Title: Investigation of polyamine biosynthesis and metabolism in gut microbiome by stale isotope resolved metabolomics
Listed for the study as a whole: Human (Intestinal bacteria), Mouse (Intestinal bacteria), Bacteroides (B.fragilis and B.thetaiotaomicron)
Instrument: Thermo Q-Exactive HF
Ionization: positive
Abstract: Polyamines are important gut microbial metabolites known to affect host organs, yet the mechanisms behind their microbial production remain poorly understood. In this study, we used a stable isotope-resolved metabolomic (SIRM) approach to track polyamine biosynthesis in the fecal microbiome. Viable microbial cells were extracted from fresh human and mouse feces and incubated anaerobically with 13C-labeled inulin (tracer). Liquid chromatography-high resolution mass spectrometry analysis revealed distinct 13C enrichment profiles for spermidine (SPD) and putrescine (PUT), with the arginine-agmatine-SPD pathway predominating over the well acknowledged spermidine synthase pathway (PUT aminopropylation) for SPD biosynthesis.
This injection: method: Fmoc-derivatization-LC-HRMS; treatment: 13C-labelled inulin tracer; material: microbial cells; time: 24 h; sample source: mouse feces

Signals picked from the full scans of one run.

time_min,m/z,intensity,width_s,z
17.88,106.992,9.4e5,24,-
17.88,114.091,2.5e6,16,-
17.89,130.966,1.9e6,3,-
17.89,139.112,1.5e6,5,-
17.89,108.053,9.7e5,4,-
17.90,130.154,1.1e6,7,-
17.90,87.081,8.0e5,6,-
17.90,130.154,1.2e6,6,-
17.90,149.045,5.6e5,2,-
17.91,83.086,7.2e5,11,-
17.91,355.069,6.1e5,203,-
17.92,91.039,1.8e6,2,-
17.93,130.966,2.0e6,3,-
17.93,88.076,5.6e5,26,-
17.94,81.070,2.2e6,9,-
17.95,97.101,6.7e5,32,-
17.95,116.053,1.6e6,18,-
17.95,130.008,1.3e6,4,-
17.96,89.060,3.6e6,4,-
17.96,149.045,6.3e5,3,-
17.97,139.112,1.4e6,4,-
17.98,81.070,2.2e6,3,-
17.98,101.096,1.6e6,9,-
17.98,115.112,1.2e6,24,-
17.99,114.091,2.7e6,10,-
17.99,131.156,5.6e5,12,-
18.00,130.154,1.1e6,8,-
18.00,149.045,5.5e5,2,-
18.00,130.966,2.0e6,6,-
18.00,102.128,2.0e6,7,-
18.00,136.021,1.8e6,5,-
18.00,120.024,1.6e6,13,1
18.00,88.113,1.1e6,51,-
18.00,148.977,9.8e5,5,-
18.01,91.039,1.7e6,3,-
18.02,81.070,2.2e6,4,-
18.02,83.086,7.5e5,7,1
18.02,121.101,8.3e5,56,-
18.03,87.081,8.4e5,9,-
18.04,89.060,3.7e6,2,-
18.05,130.966,2.0e6,3,1
18.05,120.024,1.3e6,2,-
18.05,148.977,8.4e5,9,-
18.06,89.060,3.6e6,3,-
18.07,139.111,1.4e6,2,-
18.07,130.008,1.2e6,7,-
18.07,85.065,8.6e5,2,-
18.07,108.053,1.1e6,10,-
18.08,130.966,1.7e6,3,-
18.08,102.013,6.3e5,2,-
18.10,101.096,1.7e6,5,-
18.10,149.045,5.8e5,8,-
18.10,91.039,1.8e6,9,-
18.10,85.065,9.8e5,9,-
18.10,130.123,5.5e5,2,-
18.11,89.060,3.7e6,3,-
18.11,116.053,1.6e6,8,-
18.11,130.008,1.4e6,3,-
18.11,130.966,1.9e6,4,-
18.12,87.045,6.0e5,37,-
18.12,81.070,2.3e6,4,-
18.12,97.101,5.9e5,5,1
18.14,102.128,1.8e6,13,-
18.14,120.024,1.3e6,6,-
18.14,130.155,1.1e6,8,-
18.14,102.013,7.2e5,7,-
18.16,81.070,2.1e6,1,-
18.16,130.008,1.2e6,2,-
18.17,159.065,7.8e5,110,-
18.18,120.024,1.2e6,1,-
18.18,87.081,8.7e5,22,-
18.18,148.977,7.0e5,3,-
18.18,88.076,5.8e5,48,-
18.19,130.966,1.6e6,2,-
18.19,81.070,2.2e6,3,-
18.19,139.112,1.5e6,11,-
18.20,89.060,3.6e6,5,-
18.20,79.055,1.8e6,6,-
18.20,109.101,6.2e5,103,-
18.20,97.101,5.6e5,4,-
18.20,130.008,1.2e6,2,-
18.20,106.992,8.3e5,7,-
18.20,83.086,8.3e5,29,-
18.21,91.039,1.8e6,4,-
18.22,130.123,5.5e5,7,-
18.22,130.154,9.1e5,4,-
18.26,98.512,2.9e6,3,-
18.26,130.966,1.6e6,5,-
18.26,116.053,1.5e6,4,-
18.26,120.024,1.2e6,4,-
18.26,149.978,6.4e5,4,-
18.27,130.154,9.5e5,4,-
18.27,101.096,1.7e6,9,-
18.27,85.065,9.4e5,5,-
18.27,130.154,9.1e5,4,-
18.28,139.112,1.4e6,2,-
18.28,137.060,6.3e5,132,-
18.30,130.122,6.0e5,2,-
18.30,148.977,7.4e5,11,-
18.31,130.008,1.2e6,5,-
18.32,121.101,8.7e5,44,-
18.33,113.964,3.6e6,19,-
18.33,79.055,2.0e6,9,-
18.33,97.101,6.5e5,8,-
18.34,91.039,1.9e6,11,-
18.34,130.966,1.5e6,7,-
18.34,149.045,5.7e5,7,-
18.34,102.128,1.7e6,2,-
18.35,81.070,2.4e6,11,-
18.35,114.091,2.6e6,16,-
18.36,98.512,2.9e6,3,-
18.36,120.024,1.5e6,7,-
18.36,80.050,1.1e6,40,-
18.36,130.154,1.0e6,7,-
18.38,101.096,1.7e6,11,-
18.38,372.100,9.4e5,196,-
18.38,149.045,5.8e5,2,-
18.39,102.128,1.7e6,4,-
18.39,116.053,1.6e6,14,-
18.40,130.123,5.4e5,8,-
18.41,149.045,5.8e5,3,-
18.44,120.024,1.4e6,2,-
18.44,130.154,8.6e5,7,-
18.45,102.128,1.7e6,1,-
18.45,130.966,1.6e6,7,-
18.47,139.112,1.4e6,4,-
18.47,120.024,1.2e6,3,-
18.48,102.128,1.7e6,2,-
18.49,139.112,1.4e6,3,-
18.49,141.958,1.1e6,35,-
18.49,102.092,7.0e5,39,-
18.49,87.045,5.9e5,40,-
18.50,91.039,1.8e6,5,-
18.50,129.127,8.9e5,25,1
18.50,127.112,6.9e5,7,-
18.50,95.086,5.5e5,2,-
18.51,114.091,2.6e6,3,-
18.51,102.128,1.7e6,3,-
18.52,130.008,1.2e6,4,-
18.52,130.154,8.6e5,8,-
18.52,81.070,2.0e6,3,-
18.54,139.112,1.4e6,2,-
18.54,136.021,1.8e6,10,-
18.54,116.053,1.5e6,2,-
18.54,149.045,5.4e5,7,-
18.54,130.123,5.3e5,9,1
18.55,98.512,2.1e6,5,-
18.55,120.024,1.4e6,2,-
18.56,85.065,9.0e5,19,-
18.57,130.966,1.2e6,2,-
18.57,148.977,6.4e5,4,-
18.58,120.024,1.1e6,3,-
18.58,114.091,2.5e6,3,-
18.58,130.155,7.7e5,2,-
18.59,130.154,1.1e6,11,-
18.59,130.008,1.3e6,3,-
18.60,137.132,1.0e6,18,-
18.60,111.117,6.4e5,133,-
18.60,97.101,6.0e5,8,-
18.60,109.101,5.5e5,17,-
18.61,102.128,1.7e6,8,-
18.61,139.112,1.4e6,2,-
18.62,130.966,1.3e6,2,-
18.62,179.085,5.9e5,104,-
18.62,79.055,1.9e6,5,-
18.62,149.977,6.2e5,4,-
18.64,91.039,2.0e6,2,-
18.64,108.053,1.0e6,8,-
18.64,130.123,6.0e5,11,-
18.65,113.964,2.1e6,11,-
18.65,130.008,1.2e6,3,1
18.65,149.977,7.1e5,6,-
18.65,149.045,5.5e5,2,-
18.66,81.070,2.0e6,2,-
18.66,130.154,7.8e5,5,-
18.66,301.058,6.1e5,171,-
18.67,116.053,1.5e6,16,1
18.67,95.086,6.0e5,15,-
18.67,130.008,1.3e6,2,-
18.67,120.024,1.2e6,5,-
18.68,149.045,6.0e5,5,-
18.68,101.096,1.7e6,25,-
18.68,159.065,8.1e5,98,-
18.68,83.086,7.8e5,4,-
18.69,106.992,7.7e5,13,-
18.70,130.966,1.2e6,6,1
18.71,130.008,1.2e6,1,-
18.71,87.081,9.9e5,17,-
18.72,91.039,1.9e6,5,-
18.72,79.055,2.0e6,7,-
18.74,136.021,1.7e6,4,-
18.76,85.065,9.6e5,18,-
18.76,79.055,1.9e6,2,-
18.77,83.086,6.7e5,6,-
18.77,149.977,6.2e5,12,-
18.78,139.112,1.5e6,2,-
18.78,130.008,1.2e6,5,-
18.79,120.024,1.4e6,9,-
18.80,130.966,1.1e6,3,-
18.80,81.070,2.4e6,16,-
18.80,87.081,7.9e5,2,-
18.81,136.021,1.9e6,1,-
18.81,148.977,5.7e5,4,-
18.82,139.112,1.4e6,2,-
18.82,88.113,9.4e5,7,-
18.82,130.154,9.2e5,16,-
18.82,149.045,6.0e5,5,-
18.83,80.050,1.0e6,22,-
18.83,130.123,5.2e5,4,-
18.83,87.081,7.7e5,2,-
18.84,121.101,7.9e5,4,-
18.84,149.045,5.8e5,2,1
18.85,130.966,1.2e6,7,-
18.86,79.055,1.9e6,6,-
18.86,139.112,1.4e6,7,-
18.87,89.060,3.7e6,3,-
18.87,136.021,1.8e6,5,-
18.87,130.008,1.2e6,5,-
18.88,130.123,5.9e5,9,-
18.88,79.055,2.0e6,5,-
18.90,91.039,1.9e6,12,-
18.91,88.076,5.5e5,7,-
18.92,137.132,9.7e5,10,-
18.93,116.053,1.6e6,5,-
18.93,83.086,7.5e5,7,1
18.94,130.008,1.2e6,2,-
18.96,150.026,8.8e5,4,-
18.96,130.008,1.2e6,2,-
18.96,130.966,1.1e6,4,-
18.97,149.045,6.1e5,7,1
18.98,101.096,1.6e6,4,-
18.98,139.112,1.4e6,3,-
18.99,91.039,1.8e6,7,-
18.99,102.128,1.7e6,3,-
18.99,120.024,1.5e6,2,-
18.99,143.039,8.3e5,48,1
18.99,102.013,6.7e5,87,-
19.00,79.055,1.9e6,13,-
19.01,130.008,1.2e6,6,-
19.02,130.122,5.3e5,4,-
19.02,109.101,5.3e5,10,-
19.02,181.064,5.2e5,198,-
19.02,139.112,1.3e6,2,-
19.02,130.155,8.7e5,17,-
19.03,101.096,1.7e6,4,-
19.04,139.112,1.4e6,4,-
19.04,115.112,1.1e6,2,-
19.04,129.127,9.1e5,47,-
19.04,149.045,6.0e5,4,-
19.04,87.081,8.3e5,10,-
19.05,106.992,7.9e5,4,-
19.05,109.101,5.2e5,4,-
19.07,102.128,1.7e6,3,-
19.07,120.024,1.3e6,5,-
19.07,130.122,5.2e5,4,-
19.08,130.966,1.1e6,5,-
19.08,113.964,1.5e6,57,-
19.10,137.132,9.5e5,4,-
19.10,85.065,9.6e5,7,-
19.11,139.112,1.4e6,4,-
19.11,108.053,1.1e6,22,-
19.11,83.086,7.6e5,16,-
19.11,97.101,6.7e5,24,-
19.11,137.060,6.1e5,31,-
19.12,130.154,8.4e5,8,-
19.13,91.039,2.0e6,4,-
19.13,149.977,6.9e5,14,-
19.14,136.021,1.8e6,17,-
19.14,130.155,7.2e5,3,-
19.14,130.154,8.6e5,11,-
19.16,95.086,6.2e5,29,-
19.17,150.027,9.6e5,17,1
19.18,79.055,1.9e6,8,-
19.18,106.992,7.7e5,8,-
19.19,116.053,1.6e6,21,-
19.19,87.081,9.0e5,5,-
19.19,130.154,8.2e5,7,-
19.19,139.112,1.4e6,2,-
19.19,120.024,1.3e6,5,-
19.20,130.966,9.9e5,5,-
19.22,130.008,1.2e6,3,-
19.22,137.132,1.0e6,10,-
19.22,136.021,1.7e6,2,-
19.22,85.065,9.5e5,6,-
19.22,97.102,6.7e5,8,-
19.23,101.096,1.7e6,15,-
19.23,149.045,6.1e5,9,-
19.24,136.021,1.7e6,5,-
19.24,80.050,1.0e6,15,-
19.24,130.123,5.8e5,11,-
19.24,88.113,8.9e5,12,-
19.25,91.039,2.0e6,9,1
19.26,130.008,1.3e6,2,-
19.26,139.112,1.4e6,3,-
19.26,102.092,6.4e5,18,-
19.26,95.086,6.0e5,2,-
19.27,106.992,6.6e5,3,-
19.27,79.055,1.8e6,3,-
19.28,102.128,1.7e6,6,-
19.28,149.045,5.3e5,3,-
19.28,120.024,1.4e6,8,-
19.29,130.966,1.1e6,6,-
19.29,149.978,6.5e5,2,-
19.29,130.123,5.5e5,5,1
19.30,85.065,9.4e5,4,-
19.30,106.992,7.2e5,2,-
19.30,109.101,5.6e5,12,-
19.31,150.027,8.3e5,2,-
19.31,130.154,7.6e5,8,-
19.32,130.155,8.7e5,5,-
19.32,91.039,1.9e6,3,-
19.32,130.008,1.2e6,3,-
19.33,135.117,1.5e6,178,-
19.33,85.065,9.1e5,2,-
19.34,139.112,1.4e6,7,-
19.34,149.977,6.3e5,2,-
19.35,101.096,1.4e6,1,-
19.35,225.060,8.1e5,172,1
19.36,371.101,3.3e6,201,-
19.36,85.065,9.4e5,3,-
19.36,129.127,9.3e5,39,1
19.37,95.086,6.3e5,8,-
19.38,130.154,8.4e5,6,-
19.39,130.122,5.8e5,4,-
19.39,120.024,1.2e6,2,-
19.39,98.512,8.4e5,34,-
19.39,88.076,5.5e5,35,-
19.40,91.039,1.9e6,7,-
19.40,101.096,1.7e6,4,-
19.40,108.053,9.0e5,2,-
19.40,87.081,8.6e5,8,-
19.41,88.113,8.9e5,21,-
19.42,150.026,8.5e5,6,-
19.42,130.163,7.6e5,7,-
19.42,225.042,6.4e5,183,-
19.42,137.060,6.2e5,24,-
19.43,120.024,1.1e6,4,-
19.43,85.065,9.6e5,2,-
19.44,87.081,8.8e5,3,-
19.44,97.102,6.9e5,12,-
19.44,149.045,6.7e5,9,-
19.44,114.091,2.7e6,55,-
19.45,80.050,1.1e6,22,-
19.46,130.008,1.2e6,9,-
19.46,121.101,9.0e5,43,-
19.46,106.992,7.7e5,11,-
19.47,83.086,8.0e5,10,-
19.47,130.154,7.4e5,9,-
19.47,137.132,1.1e6,23,-
19.48,102.128,1.5e6,2,-
19.48,150.026,9.3e5,4,-
19.48,130.966,8.8e5,2,-
19.48,108.053,8.5e5,2,1
19.48,87.045,6.4e5,39,-
19.48,149.045,5.7e5,3,-
19.49,91.039,1.9e6,4,-
19.49,130.008,1.2e6,9,-
19.50,81.070,2.4e6,14,-
19.50,139.112,1.5e6,8,-
19.50,95.086,6.2e5,8,-
19.50,111.117,5.9e5,38,-
19.51,130.966,9.0e5,2,-
19.51,149.045,5.4e5,2,-
19.52,91.039,2.0e6,7,-
19.52,101.096,1.7e6,8,-
19.52,224.062,9.9e5,180,-
19.52,373.097,6.2e5,185,-
19.52,79.055,2.0e6,18,-
19.52,143.143,9.1e5,212,-
19.53,87.081,8.9e5,5,-
19.54,139.112,1.5e6,7,-
19.54,120.024,1.2e6,3,-
19.54,97.101,6.5e5,5,-
19.55,101.096,1.7e6,2,-
19.55,149.045,5.9e5,2,-
19.56,87.044,5.6e5,2,1
19.58,101.096,1.7e6,3,-
19.58,102.128,1.6e6,3,-
19.58,113.096,5.6e5,23,-
19.59,87.081,8.3e5,1,-
19.59,130.154,8.1e5,12,-
19.59,149.045,5.8e5,2,-
19.60,81.070,2.4e6,15,-
19.60,136.021,1.8e6,27,-
19.60,116.053,1.7e6,32,-
19.60,298.081,9.0e5,170,-
19.60,300.060,8.5e5,194,-
19.60,79.055,2.0e6,10,-
19.60,150.026,9.8e5,11,-
19.60,87.081,8.4e5,2,-
19.60,127.112,7.5e5,91,-
19.60,109.101,5.8e5,22,-
19.62,130.966,8.1e5,2,-
19.63,91.039,1.9e6,3,-
19.64,85.065,9.6e5,6,1
19.64,121.101,8.7e5,7,-
19.64,153.127,3.2e6,175,-
19.64,130.008,1.2e6,3,-
19.65,101.096,1.8e6,17,-
19.65,115.112,1.2e6,17,-
